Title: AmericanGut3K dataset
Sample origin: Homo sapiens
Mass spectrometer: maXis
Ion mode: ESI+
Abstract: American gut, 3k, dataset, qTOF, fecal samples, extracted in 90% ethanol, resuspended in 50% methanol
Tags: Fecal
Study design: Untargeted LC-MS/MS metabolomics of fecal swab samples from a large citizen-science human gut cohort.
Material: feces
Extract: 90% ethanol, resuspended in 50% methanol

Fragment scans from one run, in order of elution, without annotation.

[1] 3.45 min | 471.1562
127.113 3
140.107 86
141.111 6
170.153 6
373.152 7
375.152 4
391.163 100
392.165 19
393.160 28
394.162 3
469.214 5
471.155 5

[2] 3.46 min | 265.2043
87.048 1
88.075 4
110.094 1
112.113 2
115.095 1
121.100 1
140.106 1
151.104 1
171.121 1
198.156 9
206.175 1
207.162 13
209.072 1
213.161 1
214.174 3
215.180 6
234.131 2
235.175 24
236.173 2
244.180 27
254.200 1
265.203 100

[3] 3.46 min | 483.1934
89.061 3
124.113 29
133.087 3
184.134 100
185.138 5
186.153 2
273.137 3
333.161 4
375.166 12
377.165 6
387.200 4
423.172 32
424.171 7
425.170 9
426.179 5
435.189 7
436.196 5
465.177 2
467.192 4
481.195 3
481.262 9
483.194 97

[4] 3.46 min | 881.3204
112.113 11
224.069 5
272.070 5
363.169 13
365.167 6
411.172 100
412.175 24
413.170 38
414.174 5
415.170 3
425.183 4
877.497 49
878.500 32
879.501 9

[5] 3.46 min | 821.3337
112.112 12
206.055 2
224.071 3
272.073 5
363.168 17
364.171 4
365.165 4
411.172 100
412.175 19
413.169 28
414.174 5

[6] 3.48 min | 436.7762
80.056 10
89.060 100
102.067 11
124.080 13
133.086 97
134.091 6
144.079 14
155.100 18
166.091 28
168.106 6
175.096 8
177.112 59
188.102 15
199.125 14
210.119 8
221.139 26
243.154 12
283.177 6
403.272 6
428.263 19
428.766 6
435.158 8

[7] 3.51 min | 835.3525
126.128 36
127.129 2
363.170 4
377.183 4
411.174 18
412.173 2
413.170 7
414.172 2
425.188 100
426.190 23
427.186 33
428.185 8
833.470 24

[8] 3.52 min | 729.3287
112.113 12
224.071 5
252.065 2
272.072 4
274.071 2
363.169 15
364.172 3
365.169 5
393.164 2
411.172 100
412.175 21
413.170 34
414.175 5

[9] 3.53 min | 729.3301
112.113 8
272.072 3
363.169 11
364.170 3
365.166 3
411.172 100
412.174 21
413.170 36
414.172 5

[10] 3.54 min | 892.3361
112.112 9
224.069 4
272.073 5
363.168 15
364.172 3
365.164 4
411.172 100
412.174 20
413.170 30
414.172 5
892.336 3

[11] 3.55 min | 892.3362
112.112 12
224.069 5
252.063 2
272.071 4
363.168 15
364.173 3
365.169 4
411.172 100
412.175 20
413.169 32
414.171 7
892.341 2

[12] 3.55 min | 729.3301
112.112 10
224.070 3
272.073 4
363.169 15
364.172 3
365.167 6
411.172 100
412.174 22
413.170 29
414.174 4

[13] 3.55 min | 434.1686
89.060 9
112.111 19
124.108 9
133.084 21
140.104 9
146.094 8
183.113 39
184.125 9
193.097 19
257.151 13
301.146 8
307.169 9
308.171 31
337.185 7
391.175 8
397.176 69
398.181 27
399.189 11
416.161 12
432.248 47
432.305 9
434.175 100

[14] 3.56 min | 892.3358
112.113 8
224.070 3
272.073 3
363.170 15
364.169 3
365.168 4
411.172 100
412.175 20
413.171 32
414.168 5
892.338 2

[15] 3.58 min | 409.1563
110.096 2
112.112 100
113.116 4
146.037 2
158.118 2
164.048 3
192.043 2
206.057 5
224.069 12
252.063 6
254.063 4
272.072 10
321.160 4
361.152 8
363.169 35
364.170 3
393.163 2
409.158 3

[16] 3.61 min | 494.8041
80.056 8
87.043 6
89.060 91
90.063 5
102.068 15
111.074 7
124.082 8
131.070 5
133.086 100
134.091 10
146.095 11
155.100 36
177.113 60
178.116 7
193.051 5
199.124 19
221.138 28
222.144 4
232.132 6
243.156 6
265.165 6
309.191 4

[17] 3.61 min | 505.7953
80.055 5
89.060 100
133.086 92
134.090 8
144.077 24
146.099 5
155.100 9
166.089 24
177.113 58
178.114 5
188.104 30
199.126 16
210.117 18
221.138 15
232.130 10
243.152 10
254.145 9
265.164 5
283.178 5
353.217 7
502.812 5
503.217 5

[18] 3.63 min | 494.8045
80.055 7
87.046 14
89.061 60
102.069 21
117.094 6
124.082 16
133.086 100
146.095 10
155.099 23
175.098 6
177.114 47
188.104 5
196.133 5
198.150 10
199.125 12
221.139 14
265.163 6
283.172 5
418.178 8
423.176 8
493.301 5
494.806 7

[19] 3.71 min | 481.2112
124.112 40
125.115 3
180.138 11
182.153 5
184.172 5
333.159 2
375.169 8
377.165 3
387.197 2
402.184 2
423.172 100
424.175 21
425.169 31
426.171 5
431.199 4
479.142 4
479.198 20
481.205 20

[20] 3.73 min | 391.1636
140.107 100
141.108 6
224.067 3
252.065 6
272.203 2
319.138 4
331.137 2
373.147 6
389.281 2
391.163 62

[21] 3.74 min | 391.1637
112.112 2
124.082 2
133.081 2
140.108 100
141.109 5
142.085 2
146.095 2
206.059 4
252.074 2
272.204 2
318.148 2
319.141 2
331.141 4
373.150 5
391.164 55

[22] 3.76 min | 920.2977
341.153 2
384.172 21
385.177 7
402.183 100
403.186 24
404.189 4
482.139 4

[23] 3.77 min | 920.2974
384.172 15
385.177 3
402.182 100
403.186 23
404.187 3
482.139 6

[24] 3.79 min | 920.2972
384.172 18
385.176 4
402.183 100
403.186 23
404.188 4
482.139 5

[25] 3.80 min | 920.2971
364.166 2
384.173 17
385.176 4
402.183 100
403.187 24
404.188 3
482.138 5

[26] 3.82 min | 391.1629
112.113 4
140.107 100
141.112 6
189.032 3
234.050 3
272.198 2
319.153 2
331.143 3
373.152 8
375.156 6
389.250 5
391.164 53

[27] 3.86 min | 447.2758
80.056 22
87.046 11
89.060 88
102.068 27
111.075 6
117.093 4
124.080 49
124.114 5
126.126 5
131.069 7
133.086 100
134.090 7
142.098 5
144.076 10
146.094 20
155.100 37
166.092 10
168.107 10
177.112 63
199.124 10
221.141 14
265.168 8

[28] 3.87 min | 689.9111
87.045 15
89.060 58
102.069 16
124.111 11
133.086 74
134.091 8
144.078 11
177.113 57
221.137 29
265.166 10
283.171 8
287.177 10
319.122 8
425.171 8
678.919 20
679.417 24
679.932 9
681.403 12
681.906 14
687.445 38
687.936 43
689.911 100

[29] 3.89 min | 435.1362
89.060 3
133.086 3
138.091 3
140.107 8
163.092 3
164.071 100
165.075 7
182.082 4
207.092 10
315.120 3
327.110 4
361.154 5
369.120 5
371.119 3
387.130 46
388.133 9
389.133 14
390.138 2
391.163 2
417.122 6
419.133 3
420.153 3

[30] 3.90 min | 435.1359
86.099 3
124.084 2
125.072 2
127.109 4
133.082 2
138.093 3
140.109 5
164.071 100
165.075 7
315.141 2
327.113 7
361.156 5
369.118 2
387.131 51
388.135 14
389.128 16
391.170 4
417.130 4
419.128 3
419.273 3

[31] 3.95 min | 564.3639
89.059 17
159.074 11
166.087 19
177.108 11
180.102 10
210.115 19
230.152 9
241.161 14
261.154 15
263.175 9
335.241 28
353.250 20
423.171 12
485.351 16
493.310 21
503.354 13
511.325 16
529.332 22
561.160 12
561.247 11
562.204 11
564.364 100

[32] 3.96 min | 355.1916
121.065 9
135.078 9
161.095 24
162.093 7
173.098 7
183.125 7
185.095 9
193.097 7
208.086 9
221.110 7
235.114 9
264.144 11
265.164 30
266.162 15
279.173 16
280.181 100
281.188 16
320.240 7
337.186 11
353.169 10
353.249 16
355.188 66

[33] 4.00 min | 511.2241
87.046 3
89.061 11
124.081 8
124.112 44
125.116 6
133.085 23
155.100 2
166.091 3
177.113 8
199.126 5
201.102 3
221.145 3
224.071 3
254.058 3
265.166 3
375.168 12
387.201 4
423.173 100
424.173 24
425.171 37
426.172 8
509.239 3

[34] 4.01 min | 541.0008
80.056 16
89.061 96
102.068 20
117.092 15
124.080 16
133.087 100
144.079 26
146.095 16
155.099 17
166.089 21
168.108 11
177.113 62
188.104 13
199.125 15
210.120 15
221.140 48
232.130 11
243.151 11
265.164 13
423.171 12
439.169 10
539.262 12

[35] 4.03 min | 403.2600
104.070 1
175.149 1
187.147 1
260.058 1
272.201 3
273.202 1
300.196 2
301.202 1
317.221 1
318.211 1
335.233 8
336.235 1
341.153 1
384.178 2
385.182 1
403.259 100

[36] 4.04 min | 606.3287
89.060 6
166.088 5
180.103 15
255.108 5
257.125 9
301.156 20
302.158 6
303.133 17
303.169 8
315.136 8
317.150 6
357.171 5
358.178 68
359.182 27
360.187 8
423.171 6
425.160 4
481.247 8
482.225 5
604.250 5
604.285 6
606.327 100

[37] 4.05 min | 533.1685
89.060 16
124.113 6
133.088 13
148.062 16
199.123 7
201.141 9
227.148 7
232.179 9
287.141 7
289.154 6
301.157 6
335.237 8
397.178 93
398.182 20
433.155 42
434.154 15
435.150 12
497.200 8
518.316 12
530.245 6
531.235 11
533.171 100

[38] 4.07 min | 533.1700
81.068 6
133.085 11
148.062 21
197.133 6
209.133 7
221.137 7
223.151 8
227.142 10
232.184 10
307.162 6
317.225 9
335.237 18
353.249 8
397.178 90
398.182 14
433.154 29
434.152 17
435.153 18
500.298 7
518.306 21
531.240 7
533.170 100

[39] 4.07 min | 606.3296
89.059 17
133.086 19
144.078 4
166.091 14
177.113 9
180.102 20
188.104 3
210.116 4
221.139 4
298.130 4
301.156 17
302.156 9
303.132 5
303.169 10
356.155 4
357.169 4
358.176 54
359.182 26
423.171 6
482.256 6
604.240 5
606.329 100

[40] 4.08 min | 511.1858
112.112 100
124.113 12
166.093 9
194.118 6
212.129 60
240.124 55
241.126 9
266.118 6
303.141 6
385.157 6
423.166 15
425.156 9
427.164 7
429.157 9
445.170 35
446.170 6
447.176 7
463.186 81
464.183 23
465.185 25
466.184 9
493.181 9

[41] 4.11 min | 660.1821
123.108 7
124.112 100
125.115 10
133.085 5
177.109 5
264.945 4
292.063 4
301.148 4
361.125 22
362.123 6
363.124 5
422.164 15
423.172 20
424.156 8
425.177 8
595.335 4
639.290 4
657.303 11
657.380 4
658.251 6
658.312 5
660.178 41

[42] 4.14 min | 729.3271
124.111 28
208.121 10
219.115 13
248.162 15
261.158 10
375.167 35
376.175 12
378.166 11
391.175 10
423.171 100
424.181 12
425.171 28
439.165 89
440.174 12
441.163 21
540.242 21
541.245 10
604.250 13
665.328 23
726.393 13
727.314 18
729.329 81

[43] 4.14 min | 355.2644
103.055 13
124.077 22
129.068 17
131.093 13
133.101 13
135.080 14
145.104 16
147.117 20
149.135 16
153.129 16
159.114 20
161.134 13
173.135 29
177.126 14
183.136 13
185.138 15
187.115 18
207.134 26
215.180 18
272.149 13
284.056 19
355.261 100

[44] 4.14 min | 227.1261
84.081 5
110.073 4
116.960 4
118.941 3
149.865 3
173.050 4
181.940 5
186.098 4
186.986 4
191.101 3
215.113 5
227.127 100

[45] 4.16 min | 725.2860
89.058 2
124.112 30
125.115 4
241.099 7
255.114 5
283.109 11
284.115 3
285.125 4
301.122 10
303.147 3
375.168 11
377.166 3
422.160 2
423.172 100
424.175 31
425.168 40
426.172 6
427.176 3
439.161 3
540.255 3
723.294 2
725.278 3

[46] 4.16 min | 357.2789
107.084 10
119.085 10
121.065 14
121.103 13
124.077 10
133.100 11
145.101 16
161.134 10
163.146 12
175.150 8
187.149 10
195.138 12
201.169 9
213.168 11
215.180 8
237.129 9
247.165 11
273.124 8
300.140 15
321.224 9
355.264 21
357.278 100

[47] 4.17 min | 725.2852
124.113 23
125.117 2
241.099 4
283.105 3
285.123 2
301.117 6
302.126 2
303.133 3
375.164 5
422.165 3
423.172 100
424.175 24
425.169 34
426.173 8
427.169 3
439.167 3
540.248 3
725.282 3

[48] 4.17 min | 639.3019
89.061 15
124.079 19
133.085 18
285.123 9
285.156 7
289.161 8
301.155 92
302.156 22
311.138 8
328.139 17
329.150 26
352.135 7
413.172 7
429.164 54
430.170 16
431.183 30
432.184 7
516.237 11
619.269 7
636.301 11
637.299 10
639.303 100

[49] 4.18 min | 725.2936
124.113 34
133.089 2
180.101 5
229.133 3
241.093 3
248.170 2
255.112 3
257.131 3
283.109 6
285.123 5
301.115 5
303.134 9
303.168 4
375.168 12
377.161 2
422.163 3
423.172 100
424.174 18
425.168 27
426.171 7
427.168 3
439.165 4

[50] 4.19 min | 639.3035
89.059 10
133.088 12
166.085 9
177.109 9
273.162 20
282.130 8
285.125 11
285.154 11
301.155 93
302.157 18
328.143 20
329.149 13
330.150 10
371.161 9
401.172 8
423.181 10
429.168 64
430.165 23
431.181 28
432.190 10
516.237 12
639.301 100

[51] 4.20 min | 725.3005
124.113 23
125.117 4
180.103 5
257.130 5
285.122 4
303.134 9
303.169 5
375.165 6
422.167 4
423.172 100
424.177 19
425.171 27
426.172 5
600.251 2

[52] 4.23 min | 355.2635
79.054 10
105.073 19
121.100 13
122.110 11
147.115 18
148.127 10
159.117 15
161.130 20
185.131 10
191.155 10
193.122 27
197.132 11
198.160 13
201.174 12
209.153 11
243.216 11
255.203 14
269.147 13
289.227 10
294.173 10
339.005 10
355.266 100

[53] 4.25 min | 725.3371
124.075 9
124.113 33
125.116 8
150.095 6
180.103 46
248.169 9
260.162 6
301.116 6
303.139 12
303.169 21
375.171 18
387.195 6
422.156 11
423.171 100
424.175 24
425.169 34
426.168 5
600.253 34
601.242 9
602.245 14
665.333 5
725.336 44

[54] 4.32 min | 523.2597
89.060 5
110.098 3
124.112 43
125.122 3
133.088 12
155.086 4
177.112 8
180.105 5
182.080 4
224.070 4
224.202 9
303.174 8
375.167 7
387.199 16
423.173 100
424.174 23
425.168 36
426.173 9
427.246 5
461.218 5
521.278 3
523.262 25

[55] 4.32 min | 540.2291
124.112 21
148.059 9
168.080 13
199.147 9
209.135 7
210.129 14
230.103 9
238.124 7
241.168 27
293.091 8
337.252 19
338.256 8
423.174 38
424.176 8
425.169 17
484.304 48
485.312 11
502.316 21
520.325 12
521.327 9
538.339 15
540.230 100

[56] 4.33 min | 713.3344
124.113 20
180.101 5
195.112 5
219.114 12
248.164 35
249.167 11
275.075 7
289.190 10
293.087 6
295.086 5
333.156 5
375.171 10
377.164 9
423.172 100
424.173 25
425.169 27
426.174 9
588.253 32
589.251 9
590.246 10
711.315 11
713.333 49

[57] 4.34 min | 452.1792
124.111 62
126.120 10
146.039 6
151.123 78
152.128 24
250.080 9
252.063 7
355.267 11
360.171 7
373.261 6
374.185 17
375.167 100
377.168 22
402.178 32
403.183 11
404.182 20
406.300 9
423.172 53
424.171 15
425.176 16
450.175 13
452.182 10

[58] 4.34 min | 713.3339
124.112 13
219.110 4
234.145 4
248.164 26
249.170 7
258.147 5
275.079 4
289.197 5
293.089 6
355.262 4
375.169 9
377.176 3
387.198 5
423.171 100
424.175 16
425.172 25
426.173 3
588.250 23
589.253 10
590.242 6
711.297 10
713.333 75

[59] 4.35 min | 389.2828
130.067 4
157.103 8
159.045 6
187.036 5
187.147 7
197.141 6
234.037 5
242.168 5
252.165 5
272.200 12
273.204 6
280.164 6
315.207 6
316.662 8
333.214 26
347.120 5
350.691 6
351.230 5
361.135 5
369.248 9
370.183 7
389.279 100

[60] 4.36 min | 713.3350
124.112 16
219.114 5
234.152 6
248.164 27
258.148 5
275.077 5
286.147 3
289.192 5
293.092 8
295.087 4
375.170 9
377.157 4
411.178 3
423.171 100
424.178 20
425.171 36
509.202 3
588.248 19
589.259 5
590.247 12
711.312 4
713.331 74

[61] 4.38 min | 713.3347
124.112 23
219.111 5
234.148 12
247.110 3
248.164 40
249.170 8
258.148 6
289.192 7
293.088 8
375.167 9
376.178 4
409.156 3
423.172 100
424.175 22
425.167 31
426.170 7
588.250 30
589.253 8
590.246 13
591.248 4
711.298 4
713.334 65

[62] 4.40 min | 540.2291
124.113 24
167.075 16
168.081 19
180.077 4
181.089 3
198.121 3
200.148 3
210.129 32
211.134 4
224.070 3
238.124 5
241.169 28
242.175 6
293.088 8
349.186 3
375.167 7
387.196 3
423.171 49
424.176 13
425.168 21
461.184 4
540.229 100

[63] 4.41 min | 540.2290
124.112 24
167.075 8
168.081 19
198.126 5
210.128 30
211.133 3
238.120 9
241.172 27
242.173 8
252.066 3
293.091 4
295.093 4
297.179 2
375.168 8
376.171 4
387.193 4
423.170 33
424.180 11
425.169 17
426.175 2
461.181 4
540.229 100
